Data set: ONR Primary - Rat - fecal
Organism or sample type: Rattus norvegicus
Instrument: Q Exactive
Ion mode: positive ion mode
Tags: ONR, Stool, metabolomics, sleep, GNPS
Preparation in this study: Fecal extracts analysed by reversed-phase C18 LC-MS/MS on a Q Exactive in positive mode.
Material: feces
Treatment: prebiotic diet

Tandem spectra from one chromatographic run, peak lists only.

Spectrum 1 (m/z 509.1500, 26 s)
       M/Z        int
   84.0810         12
   85.0285         10
   89.1263          6
  183.0861         11
  341.8694          8
  347.0972          8
  352.0070          7
  355.2088          6
  363.8257          6
  488.2286          7
  509.1461        100

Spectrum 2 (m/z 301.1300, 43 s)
       M/Z        int
   51.0501         46
   86.0964        100
  123.9656         50
  222.2372         67

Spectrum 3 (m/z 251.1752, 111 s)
       M/Z        int
   84.9601          2
  151.1232         11
  204.9343          2
  232.9286         11
  251.1755        100

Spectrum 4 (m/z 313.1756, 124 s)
       M/Z        int
   55.9797          3
   84.0812          6
   84.9600          6
  174.9021          4
  192.9112          7
  205.0726          4
  248.9014         23
  266.9125          8
  313.1770        100

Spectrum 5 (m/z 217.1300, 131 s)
       M/Z        int
   97.0762        100
  121.0649         77
  217.1336         74

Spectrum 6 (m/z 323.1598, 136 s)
       M/Z        int
   70.0654          9
   72.0815          8
   79.9940          6
   83.0494          8
   84.0813         14
  122.0700          6
  152.1981          6
  277.1544         51
  318.9987          8
  323.1635        100

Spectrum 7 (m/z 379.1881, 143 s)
       M/Z        int
   63.9381          5
   70.0658          7
   72.0815          6
   84.0811         13
   86.0965         10
  127.9722          5
  212.1686          5
  279.1337         10
  309.9272          6
  333.1282          6
  340.0421          6
  379.1848        100

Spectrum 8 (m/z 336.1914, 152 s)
       M/Z        int
   71.0855          5
   72.0812         12
   84.0812         11
  101.0599          8
  112.0756          8
  120.0806          6
  123.0955          5
  140.1642          5
  143.1178         43
  174.0913         23
  235.1076          9
  238.0368          6
  249.1242         41
  319.1669         29
  336.1951        100

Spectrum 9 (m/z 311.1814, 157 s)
       M/Z        int
   70.0657         72
   80.1129         51
   91.1286         46
  130.0651         57
  237.1632         61
  293.1721        100

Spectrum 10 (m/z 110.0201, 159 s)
       M/Z        int
   67.0548          5
   77.9991         14
   87.0042        100
   88.0047          4
   96.0093         10

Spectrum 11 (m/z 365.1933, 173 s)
       M/Z        int
   55.0549          4
   70.0658          5
   75.9838          3
   77.9499          4
   84.0813          5
   86.0969          6
  138.0553          9
  173.1296         10
  192.1243          4
  194.0818          7
  233.1294          6
  235.0857          5
  264.1425          5
  347.0694          5
  365.1930        100

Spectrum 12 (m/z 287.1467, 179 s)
       M/Z        int
   56.9173          2
   59.9350          2
   83.9733          2
   86.0968          8
  131.1455          2
  149.9597          2
  185.7740          2
  215.1258         25
  241.1564          5
  287.1465        100

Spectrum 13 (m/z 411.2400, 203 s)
       M/Z        int
   70.0654         10
   87.0915          5
  120.0813          6
  130.0081          5
  182.8073          5
  388.0780         10
  393.2278          9
  411.2357        100

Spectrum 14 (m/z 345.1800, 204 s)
       M/Z        int
  145.1008          4
  178.0841          8
  190.0842         22
  206.1177          7
  228.0482          7
  273.1682         17
  286.8532          4
  327.1020          4
  327.1682         94
  327.2041          5
  328.1713          9
  345.1805        100

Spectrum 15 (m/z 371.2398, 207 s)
       M/Z        int
   81.0703          3
  107.0860          3
  145.1013          4
  151.1337          3
  157.1011          3
  201.8629          3
  253.1616          3
  271.1434          5
  345.9287          3
  353.2490         10
  371.2413        100

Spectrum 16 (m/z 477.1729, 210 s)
       M/Z        int
   69.9682          2
  305.8429          3
  418.2569         26
  477.1743        100

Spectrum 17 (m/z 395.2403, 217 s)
       M/Z        int
   72.0811          6
  130.0871          5
  148.0760          4
  367.0415          6
  377.2814          9
  385.0505          5
  395.2414        100

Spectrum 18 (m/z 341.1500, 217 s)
       M/Z        int
   74.0538          5
  217.0713         63
  341.1476        100

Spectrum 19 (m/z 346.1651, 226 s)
       M/Z        int
   55.0547          8
   57.0703         14
   60.0449         64
   85.0649         27
   99.0556          8
  101.0599         13
  103.0392         33
  142.0870         13
  156.0807         15
  159.0586         32
  160.1325          8
  168.0809         29
  184.0963         11
  186.1972          8
  238.1237         49
  250.1222         25
  256.1335         88
  261.1271         32
  264.1393          8
  268.1341        100
  274.6956          8
  282.1499         14
  283.1697          9
  286.1426         48
  292.1323         41
  310.1433         27
  328.1577          8
  346.1608         59

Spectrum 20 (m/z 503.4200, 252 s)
       M/Z        int
   84.1009         17
  107.9894         17
  392.8145         18
  432.3462         23
  503.4178        100

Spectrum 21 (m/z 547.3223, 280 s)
       M/Z        int
   84.8682         59
   90.0776         55
  129.8813         61
  219.1804         74
  263.8086         67
  364.9631         64
  413.9212         73
  498.7925         68
  505.3174         83
  506.3131        100
  529.3539         70

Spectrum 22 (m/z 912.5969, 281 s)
       M/Z        int
  431.2771         80
  432.2808          9
  504.3122        100
  505.3153         11

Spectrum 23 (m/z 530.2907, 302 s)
       M/Z        int
   72.9439          3
  320.3771          6
  530.2907        100

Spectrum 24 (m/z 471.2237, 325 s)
       M/Z        int
   80.9481         57
  413.2671          8
  429.2331          6
  435.2484        100
  436.2531         12
  447.2428         18
  448.2459          7
  465.2543         15
  466.2559         10

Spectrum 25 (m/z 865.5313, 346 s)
       M/Z        int
   80.9481        100
   82.9452          7
  437.2646         17
  473.2403         38

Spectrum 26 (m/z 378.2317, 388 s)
       M/Z        int
  115.9766          4
  123.1162          6
  319.1929         12
  337.1679          9
  337.2050        100
  338.2083          6
  355.2164         24

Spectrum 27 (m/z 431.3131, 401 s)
       M/Z        int
   90.9768         24
  158.9643         16
  226.9520         14
  247.1817          2
  302.2949          2
  312.2769          2
  428.4996          2
  431.3140        100

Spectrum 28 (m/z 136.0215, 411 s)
       M/Z        int
   52.9788          2
   67.0547          3
   79.0546          3
   81.0702          3
   93.0700          5
   95.0853          3
  136.0217        100

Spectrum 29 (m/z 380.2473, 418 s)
       M/Z        int
   66.0694          6
  101.9310          6
  135.1048          6
  233.0110          6
  241.2856          7
  321.2109         38
  339.1860          9
  339.2220        100
  340.2265         10
  357.2325         49
  380.2486         14

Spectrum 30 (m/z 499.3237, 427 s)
       M/Z        int
   62.0437          3
   64.9424          3
   64.9778          3
   90.9769         20
  158.9642         17
  226.9528          7
  332.3121          4
  499.3236        100

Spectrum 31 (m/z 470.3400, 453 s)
       M/Z        int
   69.0537          5
  200.8713          6
  317.9636          6
  321.2756         44
  369.2779         27
  370.2791         10
  470.3333        100

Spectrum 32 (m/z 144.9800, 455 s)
       M/Z        int
   62.9295         20
  103.9557         12
  121.9663        100
  144.9823          6

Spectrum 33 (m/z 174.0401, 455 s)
       M/Z        int
  118.9681         36
  132.0810         52
  148.9769         24
  151.9408         86
  169.0351        100

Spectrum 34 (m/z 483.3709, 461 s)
       M/Z        int
   52.9380          5
   64.9779          8
   67.9219          6
  115.0369         39
  150.8588          7
  261.7922          7
  483.3680        100

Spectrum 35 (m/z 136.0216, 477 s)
       M/Z        int
   79.0547          3
   85.9818          3
   93.0703          4
  128.1492          3
  136.0217        100

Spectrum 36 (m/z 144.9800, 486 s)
       M/Z        int
   62.9295         19
  103.9557         12
  121.9663        100
  144.9823          5

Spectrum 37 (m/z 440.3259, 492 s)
       M/Z        int
   87.0455          4
   90.9769         12
   91.0964          3
   99.8646          4
  149.1701          3
  158.0343         22
  182.8379          3
  229.1987          3
  305.2820          5
  440.3260        100

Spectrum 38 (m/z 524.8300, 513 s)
       M/Z        int
   78.9296          6
  143.1722          7
  168.0491          6
  184.8890        100
  252.8767         52
  284.0813          6
  320.8636         35
  436.7904          8

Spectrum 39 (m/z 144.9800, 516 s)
       M/Z        int
   62.9295         17
  103.9556         12
  121.9662        100
  144.9821          6

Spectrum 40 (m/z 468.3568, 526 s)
       M/Z        int
  134.0339          3
  184.8897         13
  186.0648          5
  305.2803          4
  373.6723          3
  468.3577        100

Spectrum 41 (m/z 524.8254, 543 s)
       M/Z        int
   87.0303          4
  184.8890        100
  252.8753         55
  280.8213          4
  320.8637         22

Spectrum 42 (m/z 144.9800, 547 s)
       M/Z        int
   62.9295         19
  103.9556         12
  121.9662        100
  144.9822          5

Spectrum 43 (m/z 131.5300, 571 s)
       M/Z        int
   78.9994          4
   88.0044        100
   89.0022         25
   90.9768          7
   97.0096         51
   98.0072          9
  100.0139          4
  111.0202          4
  115.9642         20
  117.9593          4

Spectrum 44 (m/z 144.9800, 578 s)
       M/Z        int
   62.9295         19
  103.9556         13
  121.9662        100
  144.9822          6

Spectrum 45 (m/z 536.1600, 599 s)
       M/Z        int
   73.0471         10
   91.0574         21
  149.0451         18
  167.0556         41
  195.9704         12
  225.0432          5
  239.0954         10
  263.9586          9
  281.0501         10
  283.0292          6
  299.0615        100
  300.0616          7
  331.9454          5
  344.9772         12
  359.0289          7
  415.0392          9

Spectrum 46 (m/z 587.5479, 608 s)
       M/Z        int
   59.0496         20
   84.0340          3
  119.9101          3
  143.9853          3
  146.0638          3
  157.0083          4
  164.1130          3
  396.7364          4
  525.4893          4
  587.5482        100

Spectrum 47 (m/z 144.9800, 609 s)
       M/Z        int
   62.9295         19
  103.9556         12
  121.9662        100
  144.9822          6

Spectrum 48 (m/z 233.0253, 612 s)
       M/Z        int
   85.9316          6
   87.9769         60
  104.0082        100
  128.1088          7
  140.0199          7
  147.0139         34
  159.8528          7
  226.1490          7

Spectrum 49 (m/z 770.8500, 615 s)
       M/Z        int
   52.0485          4
   57.9255          4
   71.0929          5
   78.8705          5
   90.9768         34
   96.0952          6
  158.9641         49
  223.8422          5
  226.9517        100
  546.7721          8
  670.4614          6
  707.9048          6

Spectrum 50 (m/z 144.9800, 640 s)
       M/Z        int
   62.9295         18
  103.9556         12
  121.9662        100
  144.9822          6

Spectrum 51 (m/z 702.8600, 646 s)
       M/Z        int
   59.0496          7
   90.9767         58
  158.9641         58
  226.9518        100
  249.2188          6
  362.9237          7
  492.0762          5
  687.3271          5
